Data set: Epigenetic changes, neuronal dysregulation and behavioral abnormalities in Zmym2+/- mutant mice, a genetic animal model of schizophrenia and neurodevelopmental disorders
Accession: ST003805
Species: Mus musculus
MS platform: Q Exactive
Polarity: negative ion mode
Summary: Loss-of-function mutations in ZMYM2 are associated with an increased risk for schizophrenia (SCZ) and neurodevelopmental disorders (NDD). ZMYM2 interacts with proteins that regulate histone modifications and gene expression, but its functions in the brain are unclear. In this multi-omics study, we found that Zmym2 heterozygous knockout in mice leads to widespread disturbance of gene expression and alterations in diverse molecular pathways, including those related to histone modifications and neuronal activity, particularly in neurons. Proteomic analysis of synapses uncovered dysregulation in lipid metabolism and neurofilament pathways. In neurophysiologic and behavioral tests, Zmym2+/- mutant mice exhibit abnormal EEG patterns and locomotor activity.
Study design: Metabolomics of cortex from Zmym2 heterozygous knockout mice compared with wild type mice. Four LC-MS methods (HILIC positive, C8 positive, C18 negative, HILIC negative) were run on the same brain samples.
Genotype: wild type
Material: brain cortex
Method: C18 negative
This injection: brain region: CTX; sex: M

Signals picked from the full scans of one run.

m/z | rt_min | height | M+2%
117.929 | 13.83 | 5.3e5 | -
369.158 | 13.83 | 3.1e5 | -
112.986 | 13.84 | 1.1e6 | -
121.029 | 13.84 | 2.6e5 | -
96.960 | 13.84 | 2.2e6 | -
106.005 | 13.84 | 9.1e5 | -
83.025 | 13.84 | 5.9e5 | -
107.036 | 13.84 | 3.6e5 | -
117.929 | 13.87 | 5.8e5 | -
409.244 | 13.87 | 2.7e5 | -
129.976 | 13.89 | 3.9e5 | -
122.976 | 13.92 | 1.1e6 | -
89.024 | 13.92 | 7.1e5 | -
277.217 | 13.93 | 3.8e5 | -
455.249 | 13.94 | 5.9e5 | -
107.036 | 13.94 | 4.1e5 | -
109.040 | 13.94 | 2.3e5 | -
122.976 | 13.94 | 1.1e6 | -
133.999 | 13.95 | 4.0e5 | -
227.201 | 13.97 | 1.4e6 | -
83.025 | 13.97 | 1.2e6 | -
107.036 | 13.97 | 1.1e6 | -
109.040 | 13.97 | 5.4e5 | -
131.036 | 13.97 | 4.4e5 | -
130.041 | 13.97 | 4.2e5 | -
133.052 | 13.97 | 3.0e5 | -
92.025 | 13.97 | 2.9e5 | -
132.057 | 13.97 | 2.9e5 | -
157.052 | 13.97 | 2.9e5 | -
121.052 | 13.97 | 2.8e5 | -
120.057 | 13.97 | 2.7e5 | -
112.986 | 14.00 | 1.1e6 | -
151.014 | 14.00 | 1.5e6 | -
122.976 | 14.00 | 1.3e6 | -
117.929 | 14.00 | 5.7e5 | -
96.960 | 14.01 | 2.0e6 | -
106.005 | 14.01 | 1.1e6 | -
89.024 | 14.01 | 6.6e5 | 18
83.025 | 14.02 | 9.1e5 | -
107.036 | 14.02 | 6.1e5 | -
117.929 | 14.02 | 5.3e5 | -
109.040 | 14.02 | 4.0e5 | -
145.051 | 14.02 | 3.4e5 | -
130.041 | 14.02 | 2.8e5 | -
131.036 | 14.02 | 2.3e5 | -
120.057 | 14.02 | 2.2e5 | -
146.966 | 14.03 | 1.8e6 | -
117.929 | 14.06 | 5.4e5 | -
133.999 | 14.06 | 4.6e5 | -
112.986 | 14.08 | 9.7e5 | -
83.025 | 14.10 | 9.4e5 | -
109.040 | 14.10 | 4.0e5 | -
92.025 | 14.10 | 2.3e5 | -
130.041 | 14.10 | 2.4e5 | -
106.005 | 14.13 | 1.1e6 | -
96.960 | 14.13 | 1.8e6 | -
122.976 | 14.13 | 1.4e6 | -
112.986 | 14.13 | 1.0e6 | -
133.999 | 14.13 | 4.6e5 | -
171.102 | 14.13 | 3.0e5 | -
138.970 | 14.15 | 2.7e5 | -
122.976 | 14.18 | 1.5e6 | -
106.005 | 14.18 | 1.3e6 | -
83.025 | 14.18 | 1.2e6 | -
107.036 | 14.18 | 9.1e5 | -
762.507 | 14.18 | 5.9e5 | -
117.929 | 14.18 | 5.8e5 | -
133.999 | 14.18 | 5.3e5 | -
109.041 | 14.18 | 4.7e5 | -
145.052 | 14.18 | 4.2e5 | -
146.011 | 14.18 | 3.8e5 | -
131.036 | 14.18 | 3.3e5 | -
132.057 | 14.18 | 3.2e5 | -
121.052 | 14.18 | 3.1e5 | -
120.057 | 14.18 | 2.8e5 | -
822.569 | 14.18 | 2.5e5 | -
122.976 | 14.19 | 1.3e6 | -
122.976 | 14.20 | 1.5e6 | -
117.019 | 14.20 | 4.4e5 | -
133.999 | 14.21 | 5.5e5 | -
96.960 | 14.23 | 1.6e6 | -
396.223 | 14.23 | 5.5e5 | -
413.213 | 14.23 | 2.3e5 | -
107.036 | 14.24 | 9.8e5 | -
145.052 | 14.24 | 5.6e5 | -
130.041 | 14.24 | 4.2e5 | -
131.036 | 14.24 | 4.2e5 | -
133.052 | 14.24 | 3.4e5 | -
157.052 | 14.24 | 2.9e5 | -
92.025 | 14.24 | 2.8e5 | -
171.067 | 14.24 | 2.3e5 | -
395.220 | 14.25 | 2.1e6 | -
412.210 | 14.25 | 1.0e6 | -
112.986 | 14.25 | 8.9e5 | -
283.243 | 14.25 | 5.1e5 | -
655.472 | 14.25 | 3.4e5 | -
409.235 | 14.25 | 2.5e5 | -
150.991 | 14.26 | 3.2e5 | -
133.999 | 14.29 | 5.5e5 | -
122.976 | 14.31 | 1.4e6 | -
